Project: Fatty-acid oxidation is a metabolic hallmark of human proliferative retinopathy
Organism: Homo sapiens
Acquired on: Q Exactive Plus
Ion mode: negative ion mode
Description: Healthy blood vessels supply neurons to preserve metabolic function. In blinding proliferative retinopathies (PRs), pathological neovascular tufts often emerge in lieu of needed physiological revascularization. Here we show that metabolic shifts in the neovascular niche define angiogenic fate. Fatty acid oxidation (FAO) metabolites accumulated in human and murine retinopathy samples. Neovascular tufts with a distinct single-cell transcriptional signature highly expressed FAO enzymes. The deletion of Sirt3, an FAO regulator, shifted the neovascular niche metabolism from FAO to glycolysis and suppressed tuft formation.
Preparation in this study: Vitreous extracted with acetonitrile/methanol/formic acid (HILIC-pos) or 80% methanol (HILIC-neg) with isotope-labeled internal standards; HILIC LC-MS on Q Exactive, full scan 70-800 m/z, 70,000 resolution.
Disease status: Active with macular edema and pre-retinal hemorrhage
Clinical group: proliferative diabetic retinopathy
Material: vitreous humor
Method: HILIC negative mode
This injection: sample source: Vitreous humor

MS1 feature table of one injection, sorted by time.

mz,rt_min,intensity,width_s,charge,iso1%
141.071,4.91,1.3e5,4,-,-
85.136,4.91,1.2e5,2,-,-
467.302,4.92,4.2e5,12,-,-
581.371,4.92,2.1e5,13,-,-
526.346,4.92,1.9e5,7,-,-
142.023,4.92,1.6e5,2,-,-
270.101,4.92,1.2e5,3,-,-
76.970,4.92,7.2e5,1,-,-
192.070,4.92,5.5e5,16,-,-
364.239,4.92,4.9e5,11,-,-
235.064,4.92,2.1e5,20,-,-
538.346,4.92,2.0e5,7,-,-
464.310,4.92,1.2e5,2,-,-
141.012,4.93,8.4e5,8,-,-
406.250,4.93,2.8e5,10,-,-
519.333,4.93,2.1e5,7,-,-
201.989,4.93,1.4e5,7,-,-
263.107,4.93,2.3e5,15,-,-
476.291,4.93,2.2e5,16,-,-
551.359,4.93,1.7e5,9,1,43
73.029,4.93,1.5e5,3,-,-
512.331,4.93,7.4e5,17,-,-
451.307,4.93,2.3e5,13,-,-
278.154,4.93,1.6e5,8,-,-
482.302,4.93,1.5e5,7,-,-
383.233,4.93,1.5e5,7,-,-
489.323,4.93,1.5e5,9,-,-
541.338,4.94,1.4e5,9,-,-
336.964,4.94,1.2e5,3,-,-
468.304,4.94,1.2e5,7,-,-
493.318,4.94,8.9e5,13,-,-
599.381,4.94,2.4e5,11,-,-
461.292,4.94,1.8e5,8,-,-
306.149,4.94,1.6e5,10,-,-
175.053,4.94,1.4e5,3,-,-
513.328,4.94,1.3e5,4,-,-
457.297,4.94,1.2e5,3,-,-
200.989,4.95,1.2e6,20,-,-
537.343,4.95,6.0e5,18,-,-
174.059,4.95,3.8e5,18,-,-
169.018,4.95,3.5e5,15,-,-
175.035,4.95,3.3e5,12,-,-
291.102,4.95,2.6e5,21,-,-
233.046,4.95,2.4e5,13,-,-
123.012,4.95,2.0e5,26,-,-
86.000,4.95,1.2e5,2,-,-
535.328,4.95,1.4e5,11,-,-
627.360,4.95,1.3e5,2,-,-
146.028,4.95,1.3e5,2,-,-
554.372,4.96,2.8e5,15,-,-
116.027,4.96,2.0e5,23,-,-
418.249,4.96,1.6e5,10,-,-
507.296,4.96,1.3e5,3,-,-
163.061,4.96,1.2e5,1,-,-
76.970,4.96,9.1e5,1,-,-
115.004,4.96,3.1e5,2,-,-
205.054,4.96,3.0e5,24,-,-
286.046,4.97,1.3e5,3,-,-
76.970,4.98,9.8e5,1,-,-
201.989,4.98,1.2e5,1,-,-
194.057,4.98,7.3e5,26,1,21
157.033,4.98,2.7e5,24,-,-
177.047,4.99,4.7e5,26,-,-
214.079,4.99,1.6e5,10,-,-
83.036,4.99,1.4e5,10,-,-
71.014,4.99,1.3e5,1,-,-
287.098,5.00,1.6e5,7,-,-
267.036,5.00,2.5e5,41,-,-
178.043,5.00,1.4e5,9,-,-
285.047,5.00,1.5e6,66,-,-
141.013,5.00,8.5e5,4,-,-
267.091,5.00,2.6e5,22,-,-
115.004,5.00,1.2e5,1,-,-
119.017,5.01,1.3e6,20,-,-
211.065,5.01,8.0e5,26,-,-
211.010,5.01,2.8e5,18,-,-
309.083,5.01,1.5e5,20,-,-
71.014,5.01,1.4e5,2,-,-
108.996,5.01,1.6e6,6,-,-
209.066,5.01,7.7e5,61,-,-
194.053,5.01,5.7e5,25,-,-
220.065,5.01,3.7e5,22,-,-
286.105,5.01,3.1e5,21,-,-
299.063,5.01,2.4e5,19,-,-
141.028,5.01,1.3e5,9,-,-
196.994,5.02,6.9e5,63,-,-
539.323,5.02,1.6e5,7,-,-
254.020,5.02,1.5e5,4,-,-
369.104,5.02,1.3e5,5,-,-
609.350,5.02,1.3e5,3,-,-
262.075,5.02,1.3e5,2,-,-
511.274,5.03,1.2e5,10,-,-
272.089,5.03,2.2e5,14,-,-
246.995,5.03,1.9e5,13,-,-
76.970,5.04,1.0e6,3,-,-
212.086,5.04,3.6e5,151,-,-
283.264,5.04,2.0e5,9,-,-
286.046,5.04,1.4e5,8,-,-
90.986,5.04,2.5e5,63,-,-
365.110,5.04,2.1e5,11,-,-
